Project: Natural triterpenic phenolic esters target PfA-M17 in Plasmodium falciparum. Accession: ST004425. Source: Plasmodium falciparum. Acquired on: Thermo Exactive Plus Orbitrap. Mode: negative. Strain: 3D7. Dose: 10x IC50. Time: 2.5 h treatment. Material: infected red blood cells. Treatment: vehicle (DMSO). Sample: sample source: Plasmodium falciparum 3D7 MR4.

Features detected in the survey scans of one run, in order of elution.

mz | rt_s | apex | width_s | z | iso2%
565.457 | 1083 | 2.0e6 | 4 | 1 | -
264.137 | 1083 | 1.2e6 | 5 | 1 | 31
409.306 | 1083 | 7.0e5 | 6 | 1 | -
582.411 | 1083 | 6.6e5 | 4 | 1 | -
523.374 | 1083 | 6.1e5 | 4 | - | -
441.297 | 1083 | 5.8e5 | 31 | - | -
388.270 | 1083 | 5.5e5 | 5 | 1 | -
457.327 | 1084 | 1.3e6 | 16 | 1 | -
529.385 | 1084 | 9.5e5 | 4 | 1 | -
452.312 | 1084 | 7.1e5 | 4 | - | -
331.223 | 1084 | 5.6e5 | 24 | - | -
284.151 | 1084 | 7.0e5 | 6 | - | -
275.186 | 1084 | 6.7e5 | 6 | - | -
368.243 | 1084 | 5.8e5 | 4 | - | -
495.343 | 1085 | 3.3e6 | 5 | 1 | 4
527.369 | 1086 | 1.5e6 | 5 | 1 | -
310.165 | 1086 | 1.1e6 | 6 | 1 | -
315.228 | 1086 | 9.4e5 | 21 | 1 | -
301.176 | 1086 | 7.3e5 | 6 | - | -
585.411 | 1086 | 5.3e5 | 4 | - | -
456.343 | 1086 | 5.2e5 | 16 | 1 | -
439.317 | 1086 | 3.0e6 | 4 | 1 | -
469.291 | 1086 | 1.9e6 | 8 | 1 | -
434.302 | 1086 | 1.3e6 | 7 | 1 | -
483.307 | 1086 | 1.0e6 | 10 | 1 | -
331.172 | 1086 | 8.5e5 | 10 | - | -
459.307 | 1086 | 8.4e5 | 16 | 1 | -
522.354 | 1086 | 8.0e5 | 7 | 1 | -
556.359 | 1086 | 7.2e5 | 9 | 1 | -
400.233 | 1086 | 6.7e5 | 15 | - | -
497.322 | 1086 | 6.5e5 | 10 | 1 | -
472.290 | 1086 | 5.3e5 | 4 | - | -
525.353 | 1087 | 3.3e6 | 8 | 1 | -
284.223 | 1087 | 1.6e6 | 7 | - | -
475.278 | 1088 | 4.4e6 | 6 | 1 | 3
499.302 | 1088 | 2.4e6 | 8 | 1 | -
308.147 | 1088 | 1.5e6 | 7 | 1 | -
424.090 | 1088 | 1.3e6 | 10 | 1 | -
480.343 | 1088 | 1.0e6 | 6 | 1 | -
465.295 | 1088 | 8.0e5 | 5 | 1 | -
